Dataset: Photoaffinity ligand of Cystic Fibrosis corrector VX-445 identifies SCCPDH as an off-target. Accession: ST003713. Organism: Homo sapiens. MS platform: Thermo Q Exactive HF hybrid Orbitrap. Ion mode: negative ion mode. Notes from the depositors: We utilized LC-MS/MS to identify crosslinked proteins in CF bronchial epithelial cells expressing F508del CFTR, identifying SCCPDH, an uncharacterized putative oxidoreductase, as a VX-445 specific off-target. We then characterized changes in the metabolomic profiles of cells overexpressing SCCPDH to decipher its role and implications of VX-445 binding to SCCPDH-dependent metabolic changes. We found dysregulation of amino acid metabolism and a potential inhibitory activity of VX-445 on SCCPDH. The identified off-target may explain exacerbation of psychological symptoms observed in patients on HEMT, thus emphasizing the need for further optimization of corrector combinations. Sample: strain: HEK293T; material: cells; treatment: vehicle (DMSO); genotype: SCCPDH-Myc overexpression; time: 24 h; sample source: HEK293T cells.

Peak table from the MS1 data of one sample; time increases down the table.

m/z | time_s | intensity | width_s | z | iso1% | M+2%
430.996 | 104 | 2.3e4 | 22 | - | - | -
419.032 | 104 | 3.1e4 | 26 | - | - | -
832.610 | 104 | 2.9e4 | 20 | - | - | -
335.013 | 104 | 2.5e4 | 45 | - | - | -
231.081 | 105 | 1.1e5 | 4 | - | - | -
187.061 | 105 | 1.4e5 | 6 | - | - | -
125.060 | 105 | 3.0e4 | 5 | - | - | -
391.289 | 105 | 2.4e4 | 4 | - | - | -
106.040 | 105 | 1.5e5 | 1 | - | - | -
146.057 | 105 | 7.3e4 | 5 | - | - | -
203.092 | 105 | 2.6e4 | 4 | - | - | -
83.025 | 105 | 1.8e5 | 4 | - | - | -
170.987 | 105 | 5.9e4 | 50 | - | - | -
145.051 | 105 | 5.6e4 | 4 | - | - | -
176.998 | 105 | 5.2e4 | 19 | - | - | -
87.045 | 105 | 4.2e4 | 5 | - | - | -
229.072 | 105 | 3.7e4 | 7 | - | - | -
243.087 | 105 | 3.7e4 | 6 | - | - | -
479.034 | 105 | 3.3e4 | 12 | - | - | -
219.087 | 105 | 3.0e4 | 6 | - | - | -
363.029 | 105 | 2.8e4 | 11 | - | - | -
199.007 | 106 | 4.8e4 | 4 | - | - | -
231.087 | 106 | 3.5e4 | 5 | - | - | -
561.037 | 106 | 2.2e4 | 14 | - | - | -
129.019 | 106 | 9.8e4 | 5 | - | - | -
99.045 | 106 | 4.6e4 | 5 | - | - | -
343.089 | 106 | 2.2e4 | 4 | - | - | -
503.195 | 106 | 6.9e4 | 4 | 1 | 41 | -
487.020 | 106 | 3.9e4 | 32 | - | - | -
136.862 | 106 | 3.0e4 | 3 | - | - | -
323.107 | 106 | 2.5e4 | 4 | - | - | -
427.021 | 106 | 2.4e4 | 19 | - | - | -
187.941 | 106 | 7.9e4 | 9 | - | - | -
553.214 | 106 | 7.7e4 | 4 | 1 | 29 | -
745.560 | 106 | 2.4e4 | 6 | - | - | -
171.011 | 107 | 9.3e4 | 4 | - | - | -
747.568 | 107 | 8.8e4 | 6 | 1 | 40 | -
246.083 | 107 | 5.9e4 | 4 | - | - | -
267.075 | 107 | 3.4e4 | 7 | - | - | -
563.016 | 107 | 3.1e4 | 13 | - | - | -
